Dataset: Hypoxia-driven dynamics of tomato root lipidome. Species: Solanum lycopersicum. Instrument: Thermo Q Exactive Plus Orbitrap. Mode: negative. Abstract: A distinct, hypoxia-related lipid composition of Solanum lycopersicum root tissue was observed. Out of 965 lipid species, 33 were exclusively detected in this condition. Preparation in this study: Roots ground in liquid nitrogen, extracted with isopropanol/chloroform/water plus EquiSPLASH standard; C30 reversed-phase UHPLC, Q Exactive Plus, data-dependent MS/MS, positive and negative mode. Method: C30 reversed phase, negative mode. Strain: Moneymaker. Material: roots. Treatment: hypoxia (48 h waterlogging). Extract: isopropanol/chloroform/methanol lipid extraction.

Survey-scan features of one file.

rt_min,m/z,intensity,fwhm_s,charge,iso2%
19.15,113.9249,3.7e5,10,-,-
19.15,133.9224,3.1e5,6,-,-
19.15,112.9875,1.9e5,63,-,-
19.15,100.9245,1.8e5,8,-,-
19.15,137.0233,7.5e4,66,-,-
19.15,207.0504,6.4e4,62,-,-
19.15,115.9235,5.9e4,20,-,-
19.18,146.9224,8.1e4,5,-,-
19.19,112.9802,1.8e5,12,-,-
19.19,127.0387,5.6e4,7,-,-
19.22,135.8936,5.9e4,30,-,-
19.24,752.5935,1.5e5,7,1,-
19.24,112.9463,1.3e5,3,-,-
19.24,113.0240,1.2e5,3,-,-
19.24,960.7071,6.8e4,10,1,27
19.24,543.4785,3.1e5,14,1,10
19.26,158.9814,5.7e4,8,-,-
19.26,856.6074,5.5e4,16,1,-
19.26,112.9809,1.4e5,10,-,-
19.27,160.9173,2.6e5,64,-,-
19.28,113.9249,3.6e5,3,-,-
19.28,782.5250,7.1e4,7,-,-
19.30,889.6820,4.5e5,17,1,-
19.30,134.8934,4.4e5,8,-,-
19.30,130.9278,1.5e5,11,-,-
19.33,158.9819,5.7e4,3,-,-
19.34,133.9224,3.6e5,7,-,-
19.34,113.0239,1.6e5,5,-,-
19.34,127.0388,5.5e4,7,-,-
19.35,115.9152,6.1e4,25,-,-
19.37,737.5942,1.2e5,7,1,16
19.39,142.9278,3.8e5,21,-,-
19.39,117.9177,3.0e5,20,-,-
19.39,113.0227,2.1e5,4,-,-
19.39,768.5975,1.5e5,8,1,-
19.39,118.9352,9.9e4,59,-,-
19.39,783.5998,9.1e4,7,1,-
19.39,700.6109,8.3e4,9,1,-
19.41,113.9249,4.5e5,20,-,-
19.41,133.9223,4.4e5,6,1,-
19.41,114.9327,2.7e5,86,-,-
19.41,101.9323,2.6e5,129,-,-
19.41,868.6078,2.0e5,14,1,-
19.41,112.9800,2.0e5,11,-,-
19.41,130.9277,1.9e5,17,-,-
19.41,131.9144,1.8e5,32,1,-
19.41,138.0185,1.4e5,398,1,-
19.41,956.6655,1.3e5,14,1,-
19.41,814.5874,1.1e5,8,1,18
19.41,293.1760,8.6e4,38,1,-
19.41,102.9305,7.8e4,26,-,-
19.41,236.9299,7.5e4,14,-,-
19.41,101.9227,7.1e4,50,-,-
19.41,239.1287,5.5e4,54,-,-
19.41,204.9399,5.5e4,8,-,-
19.45,879.6358,1.3e5,10,1,-
19.45,134.9206,1.0e5,37,-,-
19.45,115.9155,6.1e4,17,-,-
19.46,434.3722,7.3e4,17,-,-
19.48,898.6547,1.3e5,10,1,15
19.48,191.1071,5.5e4,30,-,-
19.49,113.0234,2.2e5,2,-,-
19.51,555.4788,5.9e4,7,1,-
19.52,112.9451,1.7e5,3,-,-
19.52,826.5879,1.7e5,11,1,24
19.52,712.6102,1.6e5,11,-,-
19.52,853.6198,9.8e4,10,1,16
19.54,780.5977,1.8e5,12,1,15
19.55,149.9358,3.0e5,7,-,-
19.55,112.9804,2.0e5,9,-,-
19.55,713.6138,9.7e4,9,1,-
19.55,333.8560,9.3e4,11,-,-
19.55,127.0388,6.4e4,14,-,-
19.57,870.6229,1.8e5,11,1,22
19.58,113.0235,1.9e5,4,-,-
19.61,856.6076,5.0e5,12,1,16
19.61,112.9804,2.1e5,10,-,-
19.61,299.9192,5.5e4,33,-,-
19.63,149.9358,3.0e5,16,-,-
19.64,113.0226,2.1e5,4,-,-
19.66,772.5866,1.1e5,8,1,-
19.66,146.9223,9.2e4,37,-,-
19.66,810.6021,7.3e4,9,1,-
19.67,112.9801,1.9e5,11,-,-
19.69,112.9458,1.9e5,10,-,-
19.70,231.9314,2.0e5,97,-,-
19.72,113.0227,1.9e5,3,-,-
19.72,112.9975,5.8e4,3,-,-
19.73,248.9603,3.2e5,18,1,-
19.73,180.9723,7.7e4,30,-,-
19.73,127.0387,6.3e4,7,-,-
19.74,112.9883,2.1e5,481,-,-
19.74,112.9454,1.9e5,4,-,-
19.74,257.9085,5.6e4,37,-,-
19.79,113.0233,2.1e5,4,-,-
19.79,527.4471,1.9e5,8,1,-
19.79,112.9803,1.8e5,8,-,-
19.80,113.9249,2.6e5,5,-,-
19.83,113.0219,7.9e4,3,-,-
19.83,666.6046,6.1e4,9,1,-
19.83,868.6413,6.2e4,9,-,-
19.84,112.9458,1.7e5,4,-,-
19.86,113.9249,3.5e5,4,-,-
19.86,160.9728,2.5e5,8,-,-
19.86,872.6836,2.2e5,10,1,-
19.86,127.0387,5.9e4,4,-,-
19.90,113.9249,4.0e5,7,-,-
19.90,222.8778,3.9e5,291,-,-
19.90,142.9278,3.7e5,27,-,-
19.90,117.9177,2.6e5,25,-,-
19.90,213.9102,2.2e5,26,-,-
19.90,112.9451,1.8e5,4,-,-
19.90,221.8784,1.6e5,30,-,-
19.90,210.9159,1.3e5,26,-,-
19.90,867.6361,1.2e5,9,-,-
19.90,102.9305,8.0e4,5,-,-
19.90,159.8929,7.7e4,132,-,-
19.90,294.9504,7.6e4,23,-,-
19.90,184.8890,7.2e4,29,-,-
19.90,197.9625,7.1e4,46,-,-
19.90,143.0702,7.0e4,264,-,-
19.90,158.9091,6.4e4,5,-,-
19.90,101.9400,6.1e4,22,-,-
19.90,115.8786,5.9e4,5,-,-
19.90,101.9227,5.7e4,28,-,-
19.91,133.9224,3.5e5,25,1,-
19.91,218.8775,1.7e5,26,-,-
19.91,130.9278,1.6e5,28,-,-
19.91,190.8876,1.0e5,30,-,-
19.91,798.6022,7.1e4,8,1,-
19.91,158.9675,6.6e4,23,-,-
19.91,160.9901,5.7e4,25,-,-
19.92,118.9352,8.7e4,27,-,-
19.93,113.0237,1.5e5,9,-,-
19.93,227.9815,6.7e4,19,-,-
19.94,160.9174,2.3e5,27,-,-
19.94,100.9245,2.0e5,7,-,-
19.94,134.9206,9.1e4,11,-,-
19.95,145.9256,8.8e4,28,-,-
19.95,158.9687,6.1e4,8,-,-
19.95,115.9591,6.0e4,10,-,-
19.97,159.0399,5.9e4,21,-,-
19.97,115.9602,5.6e4,18,-,-
19.98,902.6944,3.0e5,14,1,18
19.98,118.9248,2.7e5,5,-,-
19.98,970.6815,5.6e4,9,1,-
20.00,103.0386,1.3e5,551,-,-
20.00,146.9266,9.3e4,25,-,-
20.00,160.8916,8.4e4,55,-,-
20.01,113.9249,3.6e5,4,-,-
20.01,118.9229,3.1e5,9,-,-
20.01,114.9327,2.7e5,19,-,-
20.01,696.6153,2.1e5,8,1,12
20.01,216.8791,2.1e5,292,-,-
20.01,764.6026,2.1e5,9,1,15
20.01,100.9245,2.0e5,7,-,-
20.01,637.5892,8.3e4,8,1,-
20.01,160.9345,6.7e4,27,-,-
20.01,115.9153,5.9e4,10,-,-
20.01,100.9447,5.5e4,23,-,-
20.02,160.9728,3.3e5,23,-,-
20.02,333.8561,6.6e4,22,-,-
20.02,679.5676,6.1e4,9,-,-
20.02,824.6186,6.0e4,8,1,-
20.07,127.0388,6.0e4,18,-,-
20.07,115.9235,5.7e4,19,-,-
20.08,188.8871,7.1e4,32,-,-
20.08,158.9813,6.6e4,7,-,-
20.09,149.9358,3.2e5,19,-,-
20.09,336.8558,1.0e5,22,-,-
20.09,330.8570,5.9e4,22,-,-
20.09,317.0059,5.8e4,23,-,-
20.10,101.9323,2.6e5,19,-,-
20.10,334.8548,8.3e4,22,-,-
20.10,113.0218,6.7e4,3,-,-
20.10,115.8790,5.9e4,18,-,-
20.10,214.9088,5.8e4,26,-,-
20.11,258.9008,4.3e5,22,-,-
20.11,113.9249,4.0e5,8,-,-
20.11,112.9459,1.9e5,12,-,-
20.11,200.8582,1.7e5,21,-,-
20.11,259.9007,1.1e5,21,-,-
20.11,117.9238,8.6e4,28,-,-
20.11,134.9205,8.0e4,4,-,-
20.11,158.9105,6.2e4,13,-,-
20.11,338.8577,5.8e4,21,-,-
20.12,134.8934,3.7e5,22,-,-
20.12,782.6133,5.9e4,7,-,-
20.14,146.9206,1.6e5,24,-,-
20.14,114.9885,1.3e5,268,-,-
20.14,136.8904,1.2e5,21,-,-
20.15,112.9801,1.8e5,11,-,-
20.15,671.4884,9.8e4,6,1,14
20.15,158.9896,9.3e4,5,-,-
20.15,974.7225,9.2e4,9,1,-
20.15,821.6307,6.7e4,9,1,-
20.16,870.6680,5.2e5,9,1,18
20.16,938.6555,1.0e5,9,1,20
20.16,115.9237,5.8e4,8,-,-
20.16,158.9687,5.7e4,8,-,-
20.18,984.6453,9.3e4,7,1,-
20.19,112.9448,1.8e5,11,-,-
20.20,112.9804,1.8e5,10,-,-
20.21,113.0226,1.7e5,2,-,-
20.23,752.6027,1.2e5,12,-,-
20.26,127.0387,5.7e4,5,-,-
20.27,685.6184,1.2e5,9,-,-
20.28,879.6362,5.5e4,8,1,28
20.30,684.6152,2.4e5,9,-,-
20.31,146.9223,9.4e4,17,-,-
20.33,149.9358,3.1e5,15,-,-
20.33,113.0229,1.9e5,14,-,-
20.41,158.9898,1.0e5,13,-,-
20.42,112.9802,1.7e5,18,-,-
20.43,697.6188,2.9e5,9,-,-
20.44,810.5928,4.0e5,8,1,18
20.44,117.9177,2.4e5,7,-,-
20.44,113.0228,2.1e5,5,-,-
20.44,257.9086,6.3e4,21,-,-
20.46,698.6220,8.4e4,8,-,-
20.46,113.9249,3.8e5,14,-,-
20.46,200.8583,1.9e5,17,-,-
20.46,136.8904,1.2e5,25,-,-
20.46,271.0161,1.0e5,22,-,-
20.46,303.8986,5.8e4,19,1,-
20.46,115.8788,5.8e4,9,-,-
20.46,160.9345,5.6e4,18,-,-
20.46,115.9236,5.5e4,20,-,-
20.47,258.9008,4.8e5,18,-,-
20.47,142.9279,3.6e5,26,-,-
20.47,134.8934,3.5e5,23,-,-
20.47,118.9229,3.4e5,12,-,-
20.47,114.9327,2.5e5,10,-,-
20.47,213.9102,2.4e5,23,1,-
20.47,101.9323,2.4e5,26,1,-
20.47,220.8771,2.3e5,30,-,-
20.47,112.9452,1.7e5,3,-,-
20.47,224.8799,1.5e5,29,-,-
20.47,210.9159,1.3e5,17,-,-
20.47,336.8558,1.2e5,19,1,-
20.47,190.8876,1.1e5,30,-,-
20.47,259.9007,1.1e5,17,-,-
20.47,294.9504,9.1e4,16,-,-
20.47,134.9206,9.0e4,14,-,-
20.47,197.9625,8.5e4,18,-,-
20.47,900.6707,8.0e4,11,1,-
20.47,334.8548,7.4e4,18,-,-
20.47,159.8929,7.0e4,21,-,-
20.47,342.8551,5.6e4,21,-,-
20.48,160.9174,2.1e5,27,-,-
20.50,330.8570,6.5e4,18,-,-
20.50,214.9088,6.0e4,21,-,-
20.51,219.8782,2.3e5,31,-,-
20.51,100.9245,1.9e5,5,-,-
20.51,188.8871,8.5e4,18,-,-
20.51,156.8938,6.7e4,30,-,-
20.52,227.9816,6.8e4,17,-,-
20.52,101.9227,5.8e4,26,-,-
20.53,222.8778,3.7e5,29,-,-
20.53,133.9224,3.4e5,28,1,-
20.53,216.8792,2.1e5,30,-,-
20.53,248.9604,2.0e5,17,-,-
20.53,221.8784,1.5e5,29,-,-
20.53,138.0185,1.4e5,15,-,-
20.53,902.6953,1.2e5,14,1,23
20.54,112.9460,1.7e5,8,-,-
20.54,218.8775,1.4e5,27,-,-
20.54,187.8881,7.0e4,27,-,-
20.54,333.8561,7.0e4,20,-,-
20.54,160.8916,6.8e4,23,-,-
20.54,102.9305,6.2e4,26,-,-
20.54,115.9150,5.5e4,11,-,-
20.56,158.9897,1.1e5,21,-,-
20.56,118.9352,8.4e4,31,-,-
20.58,184.8891,6.8e4,30,-,-
20.58,158.9816,5.5e4,6,-,-
20.61,912.6704,2.3e5,10,1,15
20.61,112.9801,1.9e5,10,-,-
20.61,130.9278,1.4e5,26,-,-
20.61,134.9206,7.5e4,16,-,-
20.63,113.9249,3.2e5,7,-,-
20.63,113.0229,2.1e5,6,-,-
20.63,884.6391,1.3e5,8,1,20
20.64,149.9358,3.2e5,14,-,-
20.64,100.9245,1.8e5,16,-,-
20.64,112.9804,1.7e5,6,-,-
20.65,114.9327,2.4e5,9,-,-
20.66,236.9300,5.8e4,28,-,-
20.68,176.9124,7.1e4,6,-,-
20.71,113.9249,3.0e5,12,-,-
20.71,112.9803,1.6e5,9,-,-
20.71,680.6181,1.3e5,9,1,14
20.72,826.5510,6.5e4,7,-,-
20.73,870.6234,4.9e5,13,-,-
20.73,743.6162,8.5e4,9,1,-
20.74,113.0229,2.1e5,7,-,-
20.75,127.0388,6.0e4,12,-,-
20.77,871.6267,2.4e5,13,1,7
20.80,187.0968,3.8e5,26,1,-
20.80,173.0810,2.4e5,11,1,-
20.80,159.0652,1.9e5,12,1,-
20.80,117.0179,1.3e5,56,-,-
20.80,131.0701,7.8e4,357,-,-
20.80,143.0338,6.9e4,534,-,-
20.81,112.9451,1.8e5,8,-,-
20.81,131.0338,1.7e5,94,-,-
20.82,900.6704,5.0e5,9,1,16
20.82,112.9803,1.8e5,8,-,-
20.85,112.9801,1.6e5,4,-,-
20.87,113.0234,1.6e5,7,-,-
20.87,884.6862,1.1e5,8,1,-
20.89,158.9898,6.7e4,5,-,-
20.93,113.0232,1.4e5,9,-,-
20.96,112.9804,1.3e5,8,-,-
20.97,843.6360,1.2e5,8,1,18
21.00,134.8934,1.2e5,10,-,-
21.00,112.9466,7.5e4,3,-,-
21.01,855.6358,2.6e5,9,1,18
21.01,813.6212,1.2e5,10,1,10
21.02,116.9196,4.1e5,4,-,-
21.05,812.6177,2.6e5,9,-,-
21.05,817.6208,7.4e4,8,-,-
21.06,112.9468,7.7e4,2,-,-
21.06,698.6308,7.6e4,9,1,13
21.11,197.9625,1.1e5,18,-,-
21.12,113.0230,2.2e5,7,-,-
21.12,114.9327,1.7e5,10,-,-
21.14,136.8904,9.4e4,16,-,-
21.15,112.9801,1.7e5,12,-,-
21.15,112.9808,1.5e5,6,-,-
21.16,113.0231,2.3e5,10,-,-
21.16,778.6182,1.3e5,7,1,-
21.16,162.8924,1.1e5,17,-,-
21.16,710.6309,1.0e5,10,1,18
21.16,158.9898,1.0e5,33,-,-
21.16,330.8570,6.3e4,13,-,-
21.16,156.8938,5.9e4,18,-,-
21.17,222.8778,3.0e5,16,-,-
21.17,224.8799,1.2e5,17,-,-
21.17,218.8775,1.2e5,16,-,-
21.17,190.8876,8.9e4,17,-,-
21.17,187.8880,6.8e4,15,-,-
21.17,158.9675,5.8e4,23,-,-
21.17,184.8890,5.6e4,16,-,-
21.19,134.8934,2.8e5,17,-,-
21.19,112.9800,2.1e5,5,-,-
21.19,213.9102,1.9e5,18,1,-
21.19,216.8792,1.9e5,15,-,-
21.19,112.9443,1.6e5,12,-,-
21.19,130.9277,1.2e5,16,-,-
21.19,334.8547,6.8e4,14,-,-
21.19,160.8916,6.6e4,17,-,-
21.20,219.8782,2.1e5,15,-,-
21.20,333.8561,6.7e4,13,-,-
21.21,258.9008,3.5e5,14,-,-
21.21,113.9249,3.3e5,10,-,-
21.21,112.9460,1.7e5,6,-,-
21.21,200.8582,1.2e5,15,-,-
21.21,294.9504,1.2e5,19,-,-
21.21,259.9007,9.1e4,13,-,-
21.21,336.8557,8.7e4,14,-,-
21.21,290.8658,7.2e4,21,-,-
21.21,214.9088,6.0e4,17,-,-
21.21,188.8872,5.7e4,14,-,-
21.22,133.9224,3.1e5,16,1,-
21.22,248.9603,2.6e5,18,-,-
21.22,114.9327,2.3e5,7,-,-
21.22,220.8771,2.0e5,17,-,-
21.22,271.0161,1.5e5,18,-,-
21.22,134.9206,8.1e4,19,-,-
21.22,159.8929,7.0e4,18,-,-
21.22,895.6676,5.8e4,7,1,-
21.25,146.9206,1.1e5,18,1,-
21.26,112.9803,1.9e5,10,-,-
21.26,221.8784,1.3e5,17,-,-
21.29,888.6703,9.5e4,10,1,28
21.34,112.9804,1.6e5,10,-,-
21.37,843.6361,3.9e5,9,1,17
21.37,127.0388,5.5e4,4,-,-
21.38,113.0228,1.8e5,4,-,-
21.39,815.6278,6.7e4,9,-,-
21.42,976.7381,1.5e5,9,1,-
21.43,740.6416,1.9e5,10,1,16
21.43,113.0231,1.9e5,5,-,-
21.43,698.6309,9.2e4,9,1,13
21.43,116.9196,3.4e5,5,-,-
21.46,854.6188,1.1e5,10,-,-
21.47,808.6291,1.5e5,8,1,-
21.48,112.9800,1.8e5,13,-,-
21.50,333.8561,6.4e4,13,-,-
21.50,134.9205,6.3e4,11,-,-
21.52,113.9249,3.1e5,5,-,-
21.52,334.8549,6.2e4,14,-,-
21.52,236.9300,6.1e4,15,-,-
21.53,134.8934,3.9e5,3,-,-
21.53,112.9445,1.4e5,6,-,-
21.53,259.9007,9.3e4,12,-,-
21.54,258.9008,4.0e5,14,-,-
21.54,336.8558,8.3e4,15,1,-
21.55,117.9177,2.1e5,26,-,-
